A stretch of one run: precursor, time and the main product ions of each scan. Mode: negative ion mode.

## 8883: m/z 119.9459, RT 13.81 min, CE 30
61.9871 (1.00) 119.9464 (0.08) 81.9035 (0.08) 60.9802 (0.06)

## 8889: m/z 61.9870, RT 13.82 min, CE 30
61.9870 (1.00)

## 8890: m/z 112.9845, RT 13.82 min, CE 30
68.9947 (1.00) 111.0550 (0.85) 63.4595 (0.66)

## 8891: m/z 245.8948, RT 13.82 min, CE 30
61.9870 (1.00) 199.9012 (0.40) 245.8950 (0.37) 190.8597 (0.01) 238.1166 (0.01) 172.1612 (0.01)

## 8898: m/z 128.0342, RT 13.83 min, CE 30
128.0343 (1.00) 82.0286 (0.02)

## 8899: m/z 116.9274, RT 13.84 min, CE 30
116.9274 (1.00) 99.9248 (0.18) 73.0280 (0.05) 70.8887 (0.02)

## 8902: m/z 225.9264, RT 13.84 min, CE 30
61.9870 (1.00) 225.9262 (0.53) 153.8879 (0.01)

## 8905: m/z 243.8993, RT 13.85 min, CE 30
61.9870 (1.00) 243.8994 (0.47) 197.9060 (0.41) 197.9270 (0.01)

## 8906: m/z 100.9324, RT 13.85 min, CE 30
100.9326 (1.00) 73.0284 (0.39) 59.0126 (0.18)

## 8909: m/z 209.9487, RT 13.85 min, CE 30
61.9870 (1.00) 209.9488 (0.74)

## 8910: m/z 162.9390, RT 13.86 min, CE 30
61.9870 (1.00) 116.9197 (0.04)

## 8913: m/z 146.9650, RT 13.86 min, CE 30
61.9870 (1.00)

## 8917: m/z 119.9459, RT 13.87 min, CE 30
61.9870 (1.00) 64.0408 (0.06) 73.4940 (0.06) 93.4904 (0.05)

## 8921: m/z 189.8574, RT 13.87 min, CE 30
143.8642 (1.00) 161.8749 (0.50) 61.9870 (0.20) 189.8578 (0.17) 73.0449 (0.01) 82.1137 (0.01)

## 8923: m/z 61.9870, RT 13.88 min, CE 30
61.9870 (1.00)

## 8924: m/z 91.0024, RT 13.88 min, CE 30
65.2741 (1.00) 60.9665 (0.76) 57.4314 (0.73) 78.5407 (0.72) 68.7539 (0.71)

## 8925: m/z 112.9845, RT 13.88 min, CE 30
68.9948 (1.00) 75.8025 (0.94) 55.4925 (0.77) 58.5360 (0.72)

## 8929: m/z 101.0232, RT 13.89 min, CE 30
73.0282 (1.00) 59.0127 (0.63) 101.0235 (0.58) 75.9373 (0.26) 69.0190 (0.25)

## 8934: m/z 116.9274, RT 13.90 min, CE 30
116.9274 (1.00) 99.9248 (0.15) 115.0154 (0.02) 73.0283 (0.02)

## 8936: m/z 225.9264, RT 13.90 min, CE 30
61.9870 (1.00) 225.9265 (0.56) 216.4731 (0.04) 80.0752 (0.01)

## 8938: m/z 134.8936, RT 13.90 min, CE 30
134.8936 (1.00) 65.9839 (0.03) 56.1516 (0.03) 55.2046 (0.02) 59.8075 (0.02)

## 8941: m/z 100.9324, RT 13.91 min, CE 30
100.9322 (1.00) 73.0283 (0.32) 59.0126 (0.11) 71.0124 (0.07)

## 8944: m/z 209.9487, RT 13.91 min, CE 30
61.9870 (1.00) 209.9488 (0.79)

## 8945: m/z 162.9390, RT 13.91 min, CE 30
61.9870 (1.00) 116.9191 (0.04)

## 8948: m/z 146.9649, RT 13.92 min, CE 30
61.9870 (1.00)

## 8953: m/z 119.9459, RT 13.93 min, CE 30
61.9871 (1.00) 64.5913 (0.06) 50.5893 (0.05) 71.1957 (0.05) 80.7629 (0.05) 100.5450 (0.05) 100.6373 (0.05) 84.2688 (0.05)

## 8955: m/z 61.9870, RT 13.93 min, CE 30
61.9870 (1.00)

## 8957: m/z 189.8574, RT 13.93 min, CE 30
143.8642 (1.00) 161.8749 (0.52) 61.9872 (0.20) 189.8577 (0.20)

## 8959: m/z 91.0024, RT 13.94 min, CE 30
62.4683 (1.00) 79.0550 (0.93)

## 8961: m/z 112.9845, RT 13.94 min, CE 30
68.9945 (1.00) 96.6761 (0.52) 66.1398 (0.45) 59.3787 (0.42) 80.5460 (0.41)

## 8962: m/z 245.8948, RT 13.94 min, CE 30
61.9870 (1.00) 245.8949 (0.37) 199.9011 (0.36) 153.9079 (0.02)

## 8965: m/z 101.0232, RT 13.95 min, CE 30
59.0126 (1.00) 73.0283 (0.91) 84.8807 (0.48)

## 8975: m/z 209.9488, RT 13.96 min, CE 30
61.9870 (1.00) 209.9487 (0.81)

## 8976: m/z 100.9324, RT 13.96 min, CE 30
100.9323 (1.00) 73.0283 (0.14) 59.0126 (0.08) 71.0128 (0.06) 80.0176 (0.06)

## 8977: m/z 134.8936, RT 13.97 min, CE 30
134.8937 (1.00) 54.8556 (0.02) 75.7886 (0.02)

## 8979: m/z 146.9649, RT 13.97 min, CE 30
61.9870 (1.00)

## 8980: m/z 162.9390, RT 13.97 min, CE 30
61.9870 (1.00) 116.9198 (0.05)

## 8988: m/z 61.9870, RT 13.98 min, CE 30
61.9870 (1.00)

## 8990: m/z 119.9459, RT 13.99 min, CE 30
61.9870 (1.00) 51.8796 (0.05) 106.5440 (0.04) 68.8488 (0.04) 56.8899 (0.04) 70.2248 (0.04)

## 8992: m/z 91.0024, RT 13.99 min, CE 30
79.1672 (1.00) 73.5327 (0.92) 83.4691 (0.91) 58.4231 (0.90) 73.7586 (0.84) 51.9752 (0.83) 70.7771 (0.83)

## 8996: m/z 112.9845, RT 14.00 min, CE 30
68.9944 (1.00) 96.2124 (0.93) 55.3772 (0.73)

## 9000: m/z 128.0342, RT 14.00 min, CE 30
128.0343 (1.00)

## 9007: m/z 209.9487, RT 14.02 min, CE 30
61.9870 (1.00) 209.9487 (0.79)

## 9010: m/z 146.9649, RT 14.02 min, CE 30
61.9870 (1.00)

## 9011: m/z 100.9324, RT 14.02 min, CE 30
100.9324 (1.00) 73.0282 (0.20) 59.0127 (0.11) 89.8648 (0.05)

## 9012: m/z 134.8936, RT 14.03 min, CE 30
134.8937 (1.00) 82.3011 (0.02) 104.2638 (0.02) 101.1849 (0.02) 126.0103 (0.02)

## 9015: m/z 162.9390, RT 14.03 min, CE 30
61.9870 (1.00) 116.9196 (0.03)

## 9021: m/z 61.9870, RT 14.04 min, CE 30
61.9870 (1.00)

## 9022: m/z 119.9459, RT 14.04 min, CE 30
61.9871 (1.00) 87.2187 (0.05) 87.8856 (0.04) 61.8463 (0.04) 57.2858 (0.04)

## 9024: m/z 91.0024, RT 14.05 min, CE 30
81.2167 (1.00) 66.6733 (0.82) 85.8271 (0.82)

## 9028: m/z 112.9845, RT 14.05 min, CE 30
84.2964 (1.00) 57.1473 (0.87) 63.9884 (0.83) 50.1531 (0.80)

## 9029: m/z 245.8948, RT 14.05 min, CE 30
61.9870 (1.00) 199.9010 (0.41) 245.8950 (0.41) 78.7213 (0.02) 209.5417 (0.02) 176.2565 (0.02) 55.3716 (0.02) 141.7678 (0.02)

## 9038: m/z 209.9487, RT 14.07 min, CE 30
61.9870 (1.00) 209.9488 (0.78)

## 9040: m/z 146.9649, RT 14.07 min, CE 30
61.9870 (1.00)

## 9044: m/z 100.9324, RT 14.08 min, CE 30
100.9324 (1.00) 73.0283 (0.20) 59.0127 (0.09) 71.0946 (0.05) 71.0125 (0.04)

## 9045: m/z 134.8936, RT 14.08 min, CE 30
134.8937 (1.00) 132.8533 (0.02) 58.8158 (0.02)

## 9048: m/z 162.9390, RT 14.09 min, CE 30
61.9870 (1.00) 116.9198 (0.04)

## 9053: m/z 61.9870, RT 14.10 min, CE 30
61.9870 (1.00)

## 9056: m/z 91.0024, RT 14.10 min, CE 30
53.7267 (1.00) 87.8279 (0.98)

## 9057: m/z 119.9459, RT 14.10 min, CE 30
61.9871 (1.00) 63.8132 (0.05) 90.0210 (0.05) 61.4393 (0.05) 58.3178 (0.04)

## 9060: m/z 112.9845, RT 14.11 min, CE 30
67.2909 (1.00) 109.3927 (0.96) 69.8593 (0.95) 58.2050 (0.91) 66.8120 (0.89) 67.0076 (0.82)

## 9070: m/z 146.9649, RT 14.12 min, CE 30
61.9870 (1.00)

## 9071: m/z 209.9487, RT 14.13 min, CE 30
61.9870 (1.00) 209.9488 (0.73)

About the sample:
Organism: Arabidopsis thaliana
Mass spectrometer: Thermo Q Exactive HF hybrid Orbitrap
Preparation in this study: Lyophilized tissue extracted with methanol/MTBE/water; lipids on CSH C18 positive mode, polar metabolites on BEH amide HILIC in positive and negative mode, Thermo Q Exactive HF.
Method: HILIC amide, negative mode
Material: plant tissue
Data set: Arabidopsis Nit1 knockout metabolomics
